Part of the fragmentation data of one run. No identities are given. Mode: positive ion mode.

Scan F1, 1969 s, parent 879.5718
No. mass/charge Relative
1 471.0993 78
2 472.2406 7
3 473.0995 100
4 496.3703 24
5 613.9718 29
6 648.7653 42
7 765.8552 12
8 814.5734 12
9 826.7308 6
10 866.8376 19

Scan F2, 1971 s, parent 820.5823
No. mass/charge Relative
1 119.0807 2
2 273.1972 2
3 283.2772 1
4 305.2858 2
5 326.2030 1
6 392.3385 1
7 459.4409 2
8 471.8897 1
9 505.2738 2
10 525.5338 1
11 538.2956 2
12 570.5939 1
13 658.3358 1
14 703.0817 1
15 717.3924 1
16 760.7463 1
17 789.8448 1
18 803.5706 2
19 811.9177 1
20 817.1570 1
21 817.8519 1
22 820.5813 100

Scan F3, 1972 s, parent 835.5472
No. mass/charge Relative
1 302.1124 24
2 303.7886 54
3 333.1865 80
4 334.2943 43
5 382.2851 100
6 443.2874 57
7 482.3643 63
8 483.3444 100
9 534.8432 28
10 591.5215 67
11 632.8558 48
12 646.2905 48
13 667.4462 72
14 732.5436 61
15 733.5236 46
16 786.5632 28
17 810.7212 35
18 826.9559 39
19 829.8170 76
20 831.9289 41
21 832.1819 35
22 833.4902 24

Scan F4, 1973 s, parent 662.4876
No. mass/charge Relative
1 625.4075 2
2 642.5116 2
3 659.5280 3
4 660.4596 9
5 660.7309 2
6 660.9535 2
7 662.4866 100

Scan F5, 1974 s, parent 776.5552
No. mass/charge Relative
1 183.7772 1
2 770.9529 1
3 771.9855 1
4 776.5552 100

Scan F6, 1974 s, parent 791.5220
No. mass/charge Relative
1 101.0980 1
2 228.8935 1
3 317.2247 1
4 333.7439 1
5 342.2684 1
6 350.7389 1
7 383.9137 1
8 462.8540 1
9 484.0260 1
10 493.3855 1
11 525.0819 1
12 727.6243 1
13 737.7623 1
14 739.4168 1
15 751.5049 1
16 753.5599 1
17 786.7805 1
18 787.8444 1
19 787.9724 1
20 788.7206 1
21 789.4340 1
22 791.5270 100

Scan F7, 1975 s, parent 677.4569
No. mass/charge Relative
1 101.0533 1
2 151.1845 1
3 273.2108 1
4 274.2240 1
5 281.2482 1
6 330.2184 1
7 331.2429 1
8 371.2371 1
9 379.3510 1
10 383.1401 1
11 396.3527 1
12 416.3928 1
13 553.6697 1
14 581.3820 1
15 625.3994 1
16 632.4034 1
17 659.6884 1
18 660.6046 1
19 663.4966 1
20 674.3772 1
21 675.5198 1
22 677.4559 100

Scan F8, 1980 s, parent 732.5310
No. mass/charge Relative
1 712.5370 5
2 728.8897 2
3 729.5782 5
4 730.5637 4
5 730.7067 2
6 730.9418 2
7 732.5270 100

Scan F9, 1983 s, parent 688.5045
No. mass/charge Relative
1 259.1525 1
2 301.1664 1
3 422.1481 2
4 434.4728 1
5 435.3384 1
6 454.8321 1
7 559.3408 1
8 668.5115 2
9 669.5306 2
10 670.4970 2
11 683.6581 1
12 683.8646 2
13 685.5723 3
14 686.4573 2
15 686.7117 1
16 686.8680 2
17 688.5020 100

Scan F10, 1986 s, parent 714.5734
No. mass/charge Relative
1 97.0917 1
2 115.0671 1
3 133.1061 1
4 262.1222 1
5 301.2763 5
6 302.2749 1
7 345.3003 2
8 371.2867 1
9 386.1661 1
10 407.3210 1
11 451.3549 3
12 451.4951 1
13 452.3722 1
14 460.9882 1
15 491.4138 1
16 492.3987 1
17 504.2851 1
18 549.4244 1
19 550.3818 1
20 568.4672 1
21 712.6028 1
22 714.5701 100

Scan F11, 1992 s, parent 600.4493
No. mass/charge Relative
1 598.8107 2
2 600.4517 100

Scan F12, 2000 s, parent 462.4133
No. mass/charge Relative
1 91.0436 13
2 110.1029 30
3 111.0521 16
4 111.1123 21
5 124.9763 32
6 125.1281 23
7 133.0844 53
8 278.2055 14
9 339.3326 14
10 357.3286 15
11 391.3437 13
12 396.9267 8
13 445.0639 5
14 445.3953 100
15 445.7731 6
16 446.3978 82
17 448.4200 6

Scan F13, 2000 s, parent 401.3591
No. mass/charge Relative
1 130.0742 47
2 263.2384 27
3 267.9792 32
4 278.9525 6
5 313.2734 17
6 329.0573 12
7 354.2812 16
8 358.1703 28
9 365.2946 32
10 375.9069 12
11 383.3144 27
12 398.3679 10
13 399.1713 17
14 399.3330 100

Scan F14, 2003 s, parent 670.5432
No. mass/charge Relative
1 117.0795 1
2 279.1780 2
3 281.2047 1
4 283.2660 1
5 301.2736 17
6 302.2857 3
7 303.2756 1
8 389.3291 1
9 407.3348 5
10 408.3224 1
11 423.3341 1
12 434.1160 1
13 447.3622 4
14 448.3716 1
15 505.3277 1
16 619.4192 1
17 670.5435 100

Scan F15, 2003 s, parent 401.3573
No. mass/charge Relative
1 109.0616 22
2 135.1178 21
3 276.0691 10
4 344.1152 18
5 346.3169 22
6 365.0124 7
7 382.3040 17
8 399.1948 19
9 399.3215 100

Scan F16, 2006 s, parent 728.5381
No. mass/charge Relative
1 313.3041 3
2 339.3054 2
3 353.2608 2
4 357.0580 2
5 357.3352 4
6 358.3362 2
7 384.4497 2
8 390.2343 2
9 459.2822 4
10 460.3046 2
11 471.2957 2
12 534.6158 2
13 614.0367 1
14 665.5076 2
15 683.5197 3
16 709.5470 6
17 711.5179 3
18 712.5567 3
19 725.5679 2
20 726.1550 3
21 726.5665 16
22 728.5469 100

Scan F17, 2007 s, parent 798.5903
No. mass/charge Relative
1 61.9544 6
2 95.0788 8
3 97.1021 6
4 134.0703 10
5 273.1776 8
6 357.2296 2
7 363.8466 6
8 383.3486 9
9 425.2274 6
10 440.8030 2
11 488.5581 2
12 489.4048 2
13 514.2872 7
14 667.3589 8
15 781.5374 4
16 781.7151 5
17 783.5454 2
18 794.0843 5
19 794.8254 7
20 794.9844 3
21 795.5992 3
22 798.5901 100

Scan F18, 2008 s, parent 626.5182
No. mass/charge Relative
1 101.0882 5
2 262.1016 2
3 284.2664 5
4 301.2752 13
5 345.0866 2
6 347.3771 3
7 350.4134 6
8 363.3035 3
9 363.4342 4
10 375.8128 5
11 403.3505 8
12 404.7577 2
13 415.2445 3
14 421.0336 2
15 456.3616 4
16 492.4642 5
17 516.2451 4
18 532.3768 3
19 589.4706 3
20 610.4700 2
21 624.1589 3
22 626.5154 100

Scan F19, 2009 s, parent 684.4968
No. mass/charge Relative
1 131.1112 28
2 269.2697 31
3 283.1727 40
4 298.2887 32
5 309.1947 63
6 313.2986 39
7 314.3071 77
8 351.3373 37
9 383.3448 36
10 415.2430 39
11 478.1554 28
12 582.1237 26
13 607.6068 17
14 621.4589 31
15 625.0078 33
16 639.5075 100
17 665.5060 25
18 667.4763 64
19 668.5135 28
20 669.5271 23
21 682.4983 69
22 682.6877 19

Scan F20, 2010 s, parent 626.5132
No. mass/charge Relative
1 117.0874 4
2 257.2428 11
3 301.2601 14
4 303.2778 3
5 345.2718 4
6 346.7971 1
7 359.1602 3
8 363.2936 6
9 364.3155 2
10 403.3362 5
11 403.4631 1
12 404.3943 1
13 421.3381 3
14 422.3464 5
15 460.7465 2
16 461.3708 4
17 507.3163 3
18 623.3232 3
19 623.5551 5
20 623.8709 2
21 624.9084 1
22 626.5170 100

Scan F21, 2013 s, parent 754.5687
No. mass/charge Relative
1 93.0671 3
2 339.3232 2
3 342.1620 1
4 355.0543 2
5 361.2353 4
6 383.3398 2
7 459.3133 3
8 460.2770 1
9 481.3857 2
10 488.2650 2
11 499.3758 2
12 538.4001 2
13 709.5503 7
14 710.5472 7
15 736.0014 2
16 737.3552 2
17 737.6416 3
18 738.5659 3
19 739.5400 3
20 751.5142 2
21 752.5540 4
22 754.5698 100

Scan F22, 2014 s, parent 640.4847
No. mass/charge Relative
1 117.0546 8
2 284.1158 9
3 313.3014 25
4 314.3113 10
5 327.2141 9
6 357.3351 39
7 371.2210 49
8 373.2342 11
9 381.2175 10
10 399.2095 13
11 400.2273 8
12 401.4019 9
13 595.4750 100
14 596.4725 31
15 597.5206 9
16 621.4811 21
17 622.4964 13
18 623.4766 22
19 623.6224 10
20 624.4676 18
21 637.1425 11
22 638.5441 25

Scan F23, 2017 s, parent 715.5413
No. mass/charge Relative
1 129.0840 3
2 130.0377 3
3 133.0877 5
4 285.2748 11
5 286.2757 5
6 288.2093 3
7 312.2412 3
8 313.2910 2
9 329.2988 10
10 330.3014 4
11 353.2316 4
12 354.2616 2
13 361.2271 3
14 401.2823 2
15 503.2944 4
16 553.9899 2
17 616.4213 2
18 617.0760 2
19 697.5233 3
20 712.5441 12
21 713.5367 8
22 715.5427 100

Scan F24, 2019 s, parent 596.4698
No. mass/charge Relative
1 109.0993 3
2 133.0940 3
3 161.1101 2
4 265.1783 3
5 269.2795 4
6 313.3011 10
7 314.3091 3
8 327.2030 23
9 327.3215 3
10 328.2021 8
11 355.2014 4
12 357.3364 8
13 358.3359 4
14 463.4116 3
15 525.4376 4
16 551.4453 44
17 552.4484 11
18 553.4302 3
19 577.4834 3
20 578.5450 4
21 579.4470 6
22 596.4719 100

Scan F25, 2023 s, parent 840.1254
No. mass/charge Relative
1 117.0850 22
2 273.1965 39
3 291.2054 24
4 302.2047 26
5 302.7040 32
6 328.7549 19
7 331.2129 39
8 343.8714 27
9 349.2655 21
10 367.2603 21
11 389.2564 54
12 425.2947 18
13 447.2912 86
14 476.3544 23
15 505.3271 100
16 506.3469 21
17 563.3732 73
18 621.4308 65
19 679.4651 60
20 681.4464 19
21 737.5118 36
22 795.5417 26

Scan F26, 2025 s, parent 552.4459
No. mass/charge Relative
1 298.3448 11
2 507.4276 6
3 550.6246 100
4 552.4423 5

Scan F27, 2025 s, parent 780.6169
No. mass/charge Relative
1 100.0479 3
2 101.0568 2
3 131.0586 3
4 255.2273 40
5 256.2369 6
6 287.2787 3
7 303.6989 3
8 313.7713 3
9 318.1951 3
10 320.7464 4
11 323.2002 4
12 357.7643 4
13 386.7874 3
14 397.3127 3
15 441.7702 3
16 503.2920 3
17 592.8630 3
18 677.4572 3
19 690.4672 3
20 727.5593 3
21 738.5234 3
22 780.6194 100

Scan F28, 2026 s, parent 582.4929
No. mass/charge Relative
1 301.2741 63
2 302.2743 14
3 319.2895 3
4 359.3162 15
5 360.3142 4
6 371.2214 6
7 377.3179 3
8 417.3478 10
9 534.4341 3
10 566.4635 3
11 579.6389 4
12 582.4932 100

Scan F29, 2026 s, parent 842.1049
No. mass/charge Relative
1 115.0663 22
2 117.0892 100
3 258.1754 25
4 273.1864 41
5 288.2790 24
6 302.7158 22
7 331.2346 30
8 339.1323 23
9 351.8179 24
10 389.2423 56
11 418.2573 22
12 419.3014 23
13 422.7675 24
14 447.3038 26
15 448.2803 58
16 489.3249 28
17 505.3293 48
18 563.3896 37
19 564.3754 62
20 622.4268 41
21 738.5013 22
22 739.5084 32

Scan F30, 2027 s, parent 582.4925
No. mass/charge Relative
1 97.0943 2
2 111.1121 2
3 301.2738 52
4 302.2716 10
5 319.2767 3
6 359.3118 8
7 377.3235 3
8 417.3491 3
9 579.4459 2
10 582.4898 100

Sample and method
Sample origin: Bacteria (unidentified marine isolate)
Acquired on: micrOTOF-Q II
Study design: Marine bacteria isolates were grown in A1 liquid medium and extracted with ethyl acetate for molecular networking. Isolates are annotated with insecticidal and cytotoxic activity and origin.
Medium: A1 liquid medium
Method: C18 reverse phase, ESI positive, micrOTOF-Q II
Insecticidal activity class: C
Material: bacterial culture extract
Extract: ethyl acetate
Project: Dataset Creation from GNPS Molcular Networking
